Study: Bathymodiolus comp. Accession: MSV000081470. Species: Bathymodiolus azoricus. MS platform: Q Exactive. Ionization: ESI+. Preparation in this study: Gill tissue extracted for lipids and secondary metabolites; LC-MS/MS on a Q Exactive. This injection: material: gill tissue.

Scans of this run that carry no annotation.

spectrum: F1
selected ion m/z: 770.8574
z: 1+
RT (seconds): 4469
80.948   11.0
90.977   25.0
95.086   4.9
158.964   25.3
184.073   24.1
216.923   17.1
226.952   100.0
362.930   4.5
454.723   6.8
468.738   32.7
481.761   9.3
482.754   81.4
483.754   6.8
495.773   6.1
496.771   53.1
497.769   6.4
498.751   8.7
516.761   8.4
558.806   11.0
564.779   7.1
572.822   15.2

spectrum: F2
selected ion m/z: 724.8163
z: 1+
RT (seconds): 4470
80.948   25.9
90.977   85.2
158.964   33.7
198.957   27.3
216.922   43.5
218.920   10.0
226.951   53.5
454.723   58.7
468.738   100.0
482.753   96.6
484.735   20.5
504.784   36.8
518.790   9.0
519.764   19.0
526.709   16.3
542.702   10.3
548.675   20.7
549.812   28.0
556.716   30.1
562.689   36.6
576.708   38.1
590.719   11.3

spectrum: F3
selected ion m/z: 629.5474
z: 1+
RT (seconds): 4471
59.050   1.4
80.948   4.0
90.977   11.9
158.964   5.4
216.922   3.8
218.921   0.8
226.952   5.3
240.232   13.9
240.254   0.9
268.263   18.3
269.267   1.1
301.141   4.5
301.284   4.8
329.316   5.7
629.548   100.0

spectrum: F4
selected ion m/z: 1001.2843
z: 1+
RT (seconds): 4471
80.948   5.6
81.071   1.3
86.097   1.5
90.977   24.4
146.982   2.0
158.964   12.9
163.009   1.5
182.171   1.4
216.924   8.9
218.921   2.1
226.951   19.7
362.928   1.7
410.860   1.5
426.677   1.8
446.825   1.4
580.299   1.5
615.087   1.5
687.480   2.4
796.526   3.0
986.276   2.2
1001.285   100.0

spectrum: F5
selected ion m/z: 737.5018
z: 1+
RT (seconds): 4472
57.070   0.9
66.992   6.5
68.058   0.8
79.056   1.0
80.948   5.7
90.977   14.7
97.023   0.8
120.967   4.4
146.982   1.3
158.964   6.8
164.009   4.4
198.957   1.3
198.975   3.5
216.924   5.5
218.921   1.3
226.951   9.6
313.276   1.2
409.177   1.1
596.469   1.9
737.503   100.0

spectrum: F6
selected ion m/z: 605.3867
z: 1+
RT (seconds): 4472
80.948   5.8
82.945   0.5
90.977   6.2
128.953   0.7
158.964   3.6
206.894   3.1
216.923   12.6
226.951   4.6
534.654   0.5
605.387   100.0

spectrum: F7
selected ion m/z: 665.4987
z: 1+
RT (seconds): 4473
90.977   10.6
130.003   23.1
148.013   100.0
158.964   5.6
198.957   8.6
216.922   5.1
226.952   8.7
540.475   61.7
541.479   8.1
548.675   5.7
558.486   81.0
559.490   12.3

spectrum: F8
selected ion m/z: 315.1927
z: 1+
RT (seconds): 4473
62.982   5.1
66.900   7.4
84.081   4.3
102.949   8.2
116.964   5.3
144.995   5.8
163.005   7.9
240.231   7.9
254.212   100.0
254.248   52.7
255.157   5.7
255.215   6.9
255.252   4.1
268.264   6.2
269.267   37.6
270.243   6.6
270.271   5.4

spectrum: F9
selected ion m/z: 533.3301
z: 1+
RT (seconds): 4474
80.948   3.5
82.945   0.9
86.097   1.7
89.903   0.7
90.977   5.4
94.079   0.7
116.112   0.7
158.965   1.0
171.049   0.7
211.936   0.9
236.829   0.9
264.876   0.7
294.957   0.7
339.157   1.2
371.242   1.5
456.772   0.7
487.324   5.8
533.324   100.0

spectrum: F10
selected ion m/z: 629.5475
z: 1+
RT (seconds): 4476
59.050   3.6
80.948   16.3
82.945   9.6
90.977   46.1
158.964   21.3
216.923   15.3
218.920   4.9
226.951   23.6
230.937   3.5
240.232   66.7
268.263   76.9
301.141   20.9
301.285   21.5
329.317   18.2
629.555   100.0

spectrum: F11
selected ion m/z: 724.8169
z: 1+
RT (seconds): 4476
66.940   36.8
80.948   21.4
90.977   76.4
158.964   30.7
198.957   22.9
216.923   28.5
218.921   19.9
226.952   44.8
454.722   62.2
468.738   83.5
482.754   100.0
484.736   19.4
504.782   40.6
505.750   23.9
518.792   20.9
519.766   25.7
549.810   24.1
556.715   21.4
560.686   19.2
562.691   35.2
576.708   31.7
590.719   23.4

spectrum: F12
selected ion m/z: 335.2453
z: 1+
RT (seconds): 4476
62.983   26.7
80.948   20.5
82.945   7.3
90.977   23.5
102.949   7.2
130.969   7.7
163.006   7.1
201.864   10.9
219.875   24.3
225.887   7.1
226.894   8.4
236.878   7.6
238.216   69.3
250.894   7.7
253.879   10.7
254.888   7.9
274.193   100.0
275.196   9.7
303.141   37.9
308.808   9.5
309.814   8.3
324.900   7.1

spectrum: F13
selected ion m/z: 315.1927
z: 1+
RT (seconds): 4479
62.983   6.4
84.081   4.9
102.949   7.8
116.964   6.2
144.995   6.2
163.005   8.0
215.088   4.3
240.232   7.2
254.209   100.0
254.246   49.8
255.156   5.7
255.215   8.0
268.261   4.0
269.267   35.0
270.240   7.5
270.268   4.9

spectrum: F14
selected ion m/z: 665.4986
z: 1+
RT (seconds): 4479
66.954   5.0
90.977   10.2
130.003   20.8
148.013   100.0
158.964   7.4
198.957   7.6
216.923   5.2
226.951   9.5
540.475   57.8
541.480   8.2
548.674   5.8
558.485   82.3
559.488   12.2

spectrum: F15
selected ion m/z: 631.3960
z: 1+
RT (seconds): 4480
80.948   16.7
90.977   39.2
158.964   19.9
216.923   20.3
218.919   9.9
226.951   24.3
241.235   5.9
257.078   8.8
268.263   11.7
269.265   5.3
271.095   27.2
301.142   5.1
427.210   9.8
557.359   12.0
563.376   5.9
570.365   9.2
571.376   33.1
585.354   34.6
600.378   73.8
601.386   100.0
602.393   16.9
631.392   41.7

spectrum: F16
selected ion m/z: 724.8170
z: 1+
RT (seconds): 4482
80.948   24.2
90.977   64.2
158.964   35.0
198.957   24.4
216.923   31.3
226.951   48.1
440.706   15.2
454.722   58.4
468.739   100.0
482.754   98.3
484.736   22.9
490.762   16.8
502.742   16.3
504.779   33.9
505.745   16.3
542.701   14.3
544.794   20.1
548.675   14.2
556.717   21.3
562.691   27.2
576.708   36.4
590.720   21.7

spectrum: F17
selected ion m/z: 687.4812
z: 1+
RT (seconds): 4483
62.982   0.9
69.070   0.8
80.948   6.3
82.945   1.7
90.977   12.8
95.086   1.0
151.985   4.3
158.964   8.3
169.995   20.2
180.021   0.8
216.923   5.2
218.919   5.7
226.951   9.9
229.163   0.9
410.857   1.0
440.698   0.9
547.467   0.9
552.276   0.8
598.246   0.9
687.481   100.0

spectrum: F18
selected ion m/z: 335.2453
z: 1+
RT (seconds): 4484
62.982   22.0
80.948   18.9
90.977   18.4
102.949   6.2
116.964   6.1
132.959   6.2
201.865   11.5
208.884   9.3
219.875   28.6
220.884   7.8
226.894   9.1
236.879   9.1
238.216   64.6
250.892   11.8
253.882   10.9
254.890   10.0
274.193   100.0
275.197   7.1
303.141   42.5
308.807   15.9
309.814   8.2
326.819   7.2

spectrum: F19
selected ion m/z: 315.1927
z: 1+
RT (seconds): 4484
70.066   4.5
90.977   4.6
102.949   6.9
116.964   5.5
144.995   4.5
163.005   5.9
240.232   7.5
254.212   100.0
254.248   50.6
255.214   6.6
269.267   35.5
270.243   8.3
270.270   4.9

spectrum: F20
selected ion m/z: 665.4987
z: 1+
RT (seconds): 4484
67.097   4.1
80.948   4.8
90.977   9.8
130.003   22.7
148.013   100.0
158.964   5.2
198.957   6.5
216.922   4.4
226.951   9.0
540.475   57.2
541.479   10.1
548.676   4.9
558.485   77.9
559.488   13.7

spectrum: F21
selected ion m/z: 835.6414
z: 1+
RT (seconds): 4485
80.948   9.3
86.096   6.9
90.977   30.5
97.102   4.1
146.982   26.7
158.964   15.6
193.159   4.1
216.923   16.8
218.920   4.8
226.951   30.6
289.177   100.0
547.474   4.7
581.418   93.6
582.419   18.9
653.547   8.1
835.646   77.8

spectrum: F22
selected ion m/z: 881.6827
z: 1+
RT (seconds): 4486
80.949   9.5
90.977   20.1
158.964   16.6
216.923   17.0
218.921   8.7
226.951   24.3
333.203   60.2
334.208   3.1
335.222   7.6
625.445   17.3
626.449   3.1
627.458   27.7
628.467   3.1
687.480   30.3
688.491   10.6
727.547   2.6
881.689   100.0

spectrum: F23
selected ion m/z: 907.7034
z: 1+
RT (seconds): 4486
80.948   10.4
90.977   28.8
95.086   3.2
158.964   21.1
198.957   2.4
216.923   17.7
218.920   2.8
226.951   44.4
333.203   16.2
361.235   34.9
362.928   2.9
501.691   2.2
569.459   2.9
625.445   9.8
639.491   2.5
648.728   2.7
649.227   2.7
649.730   3.6
650.224   7.8
653.474   46.4
654.477   9.2
907.697   100.0

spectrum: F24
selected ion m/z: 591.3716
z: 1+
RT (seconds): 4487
62.982   1.3
70.913   0.7
80.948   7.0
82.945   1.2
89.060   0.9
90.977   15.0
133.085   0.9
156.070   0.7
158.964   6.9
203.068   0.7
216.922   5.2
218.919   1.2
226.952   7.3
339.162   0.9
387.015   2.5
405.870   0.9
407.162   0.9
423.883   1.0
455.001   1.0
545.363   3.9
591.372   100.0

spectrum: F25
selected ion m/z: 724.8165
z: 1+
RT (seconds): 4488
80.948   24.3
90.977   67.5
158.964   46.5
198.957   10.9
216.923   33.5
218.919   16.8
226.951   47.2
454.723   60.2
468.738   100.0
482.754   91.5
484.736   21.2
504.773   35.3
526.707   18.0
542.705   31.1
544.791   18.0
548.683   14.5
549.811   16.9
556.715   23.0
562.693   30.6
576.707   29.5
590.719   28.1
687.475   12.8

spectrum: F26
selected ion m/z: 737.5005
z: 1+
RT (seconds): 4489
71.086   1.2
80.948   6.7
82.946   1.3
90.977   15.2
120.967   4.4
146.983   1.5
158.964   9.4
164.009   4.5
198.957   1.5
198.975   4.0
216.923   4.5
226.951   11.2
231.164   1.0
313.275   1.2
325.012   0.9
339.161   1.2
359.373   1.1
595.469   1.2
596.474   3.3
613.396   1.0
631.374   1.1
737.502   100.0

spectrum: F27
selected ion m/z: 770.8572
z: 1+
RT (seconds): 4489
80.948   12.3
90.977   30.3
158.964   26.8
184.073   24.6
216.923   20.1
226.951   100.0
307.136   5.7
454.721   6.3
468.738   25.9
481.759   6.0
482.754   68.2
483.753   7.5
494.772   4.8
495.773   8.2
496.770   50.8
497.769   5.7
498.747   9.4
516.759   7.0
558.806   6.5
572.821   11.0

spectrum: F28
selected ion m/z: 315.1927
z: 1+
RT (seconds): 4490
62.982   7.3
70.066   4.2
102.948   6.4
116.964   6.5
144.995   4.5
163.006   6.2
215.089   4.1
240.233   8.3
254.212   100.0
254.248   52.6
255.157   6.7
255.215   7.2
268.262   6.7
269.266   32.6
270.242   7.1
270.270   5.7
308.808   4.9

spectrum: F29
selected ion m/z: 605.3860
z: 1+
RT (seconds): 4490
80.948   7.9
82.945   0.6
90.977   5.8
128.953   0.9
158.964   2.9
206.894   2.8
216.923   13.9
226.951   3.4
545.364   0.6
605.387   100.0

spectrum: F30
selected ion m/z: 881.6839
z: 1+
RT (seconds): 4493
80.949   8.6
82.946   3.0
83.086   4.8
90.977   25.1
158.964   17.7
216.923   14.8
218.922   3.8
226.952   25.5
333.203   58.0
334.208   2.9
335.221   11.2
582.204   2.4
625.441   20.1
626.447   3.7
627.459   29.4
628.462   3.0
687.478   29.7
688.486   4.5
881.691   100.0
